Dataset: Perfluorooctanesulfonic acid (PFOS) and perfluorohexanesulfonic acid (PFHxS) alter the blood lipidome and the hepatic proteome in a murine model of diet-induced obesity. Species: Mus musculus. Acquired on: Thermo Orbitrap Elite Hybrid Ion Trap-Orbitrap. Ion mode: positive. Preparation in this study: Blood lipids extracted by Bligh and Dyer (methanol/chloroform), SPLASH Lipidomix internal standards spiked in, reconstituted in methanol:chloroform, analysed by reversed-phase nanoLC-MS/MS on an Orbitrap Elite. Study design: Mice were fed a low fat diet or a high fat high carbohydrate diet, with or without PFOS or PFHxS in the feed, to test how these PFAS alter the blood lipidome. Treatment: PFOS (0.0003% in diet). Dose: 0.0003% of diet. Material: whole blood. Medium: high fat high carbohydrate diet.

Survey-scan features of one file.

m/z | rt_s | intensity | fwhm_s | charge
1117.282 | 2616 | 3.1e3 | 55 | -
783.185 | 2616 | 3.0e3 | 27 | -
1225.299 | 2616 | 2.9e3 | 50 | -
924.268 | 2616 | 2.7e3 | 59 | 1
411.133 | 2616 | 2.6e3 | 44 | -
726.162 | 2616 | 2.4e3 | 63 | -
1153.279 | 2616 | 2.3e3 | 50 | -
907.258 | 2616 | 2.2e3 | 52 | -
355.379 | 2616 | 2.0e3 | 21 | -
355.349 | 2616 | 1.5e3 | 31 | -
1229.297 | 2616 | 1.5e3 | 51 | 1
354.706 | 2616 | 1.5e3 | 50 | -
453.218 | 2616 | 1.5e3 | 22 | -
354.766 | 2616 | 1.5e3 | 16 | -
597.152 | 2616 | 1.4e3 | 92 | -
566.052 | 2616 | 1.4e3 | 59 | -
507.065 | 2616 | 1.4e3 | 49 | -
354.337 | 2616 | 1.4e3 | 42 | -
355.504 | 2616 | 1.3e3 | 55 | -
354.787 | 2616 | 1.3e3 | 152 | -
875.178 | 2616 | 1.2e3 | 60 | -
354.745 | 2616 | 1.2e3 | 76 | -
355.594 | 2616 | 1.1e3 | 33 | -
933.222 | 2616 | 1.1e3 | 43 | -
581.083 | 2616 | 1.1e3 | 40 | -
404.944 | 2616 | 1.1e3 | 93 | -
754.174 | 2616 | 1.0e3 | 57 | -
657.454 | 2616 | 1.0e3 | 19 | -
354.566 | 2616 | 8.9e2 | 44 | -
369.972 | 2616 | 8.4e2 | 37 | -
715.088 | 2616 | 8.2e2 | 48 | -
1169.275 | 2621 | 9.3e2 | 56 | -
390.112 | 2621 | 8.2e2 | 29 | -
354.799 | 2624 | 1.1e3 | 31 | -
367.336 | 2624 | 1.0e3 | 51 | -
355.341 | 2624 | 1.0e3 | 54 | -
453.140 | 2627 | 5.8e3 | 18 | 1
1080.261 | 2629 | 2.0e3 | 57 | -
1155.278 | 2629 | 9.0e2 | 27 | -
508.084 | 2629 | 8.3e2 | 31 | -
354.192 | 2630 | 3.3e3 | 30 | -
1147.325 | 2630 | 1.1e3 | 54 | -
539.241 | 2635 | 1.7e3 | 18 | -
527.158 | 2639 | 4.3e3 | 29 | -
355.332 | 2639 | 2.1e3 | 103 | -
355.512 | 2639 | 2.1e3 | 45 | -
354.633 | 2639 | 2.0e3 | 67 | -
354.686 | 2639 | 2.0e3 | 36 | -
411.096 | 2639 | 1.7e3 | 19 | -
619.133 | 2639 | 1.4e3 | 44 | -
802.160 | 2639 | 1.3e3 | 75 | 1
906.257 | 2642 | 2.5e3 | 72 | -
355.551 | 2642 | 2.1e3 | 25 | -
1221.344 | 2642 | 2.0e3 | 51 | -
753.173 | 2642 | 1.8e3 | 59 | -
926.267 | 2642 | 1.7e3 | 65 | 1
354.553 | 2642 | 1.6e3 | 19 | -
354.346 | 2642 | 1.6e3 | 97 | -
442.011 | 2642 | 1.5e3 | 56 | -
1223.343 | 2642 | 1.5e3 | 54 | 1
859.164 | 2642 | 1.4e3 | 51 | -
355.527 | 2642 | 1.4e3 | 61 | -
876.179 | 2642 | 1.3e3 | 45 | 1
478.190 | 2642 | 1.3e3 | 51 | -
771.077 | 2642 | 1.3e3 | 51 | -
355.393 | 2642 | 1.2e3 | 46 | -
699.056 | 2642 | 1.2e3 | 67 | -
582.102 | 2642 | 1.2e3 | 92 | -
877.198 | 2642 | 1.1e3 | 82 | -
376.095 | 2642 | 1.1e3 | 41 | -
444.104 | 2642 | 1.0e3 | 94 | -
735.572 | 2642 | 1.0e3 | 52 | -
492.034 | 2642 | 9.8e2 | 74 | -
778.210 | 2642 | 9.4e2 | 26 | -
1337.341 | 2646 | 1.9e3 | 100 | -
691.154 | 2646 | 1.8e3 | 28 | -
677.175 | 2646 | 1.4e3 | 49 | -
354.603 | 2646 | 1.3e3 | 50 | -
355.596 | 2646 | 1.3e3 | 33 | -
476.039 | 2646 | 1.1e3 | 103 | -
853.248 | 2646 | 8.0e2 | 59 | -
653.123 | 2648 | 7.8e3 | 65 | -
374.102 | 2648 | 6.4e3 | 14 | -
850.249 | 2648 | 4.3e3 | 58 | -
697.058 | 2648 | 3.4e3 | 103 | -
711.110 | 2648 | 3.0e3 | 62 | -
1151.279 | 2648 | 2.5e3 | 62 | -
552.018 | 2648 | 2.5e3 | 103 | -
355.407 | 2648 | 2.4e3 | 21 | -
462.948 | 2648 | 2.3e3 | 65 | -
932.222 | 2648 | 2.2e3 | 54 | -
801.160 | 2648 | 1.9e3 | 73 | -
354.571 | 2648 | 1.9e3 | 22 | -
908.257 | 2648 | 1.8e3 | 62 | 1
528.159 | 2648 | 1.8e3 | 48 | -
354.338 | 2648 | 1.7e3 | 31 | -
460.987 | 2648 | 1.6e3 | 102 | -
355.570 | 2648 | 1.6e3 | 86 | -
626.037 | 2648 | 1.5e3 | 100 | -
508.102 | 2648 | 1.5e3 | 41 | -
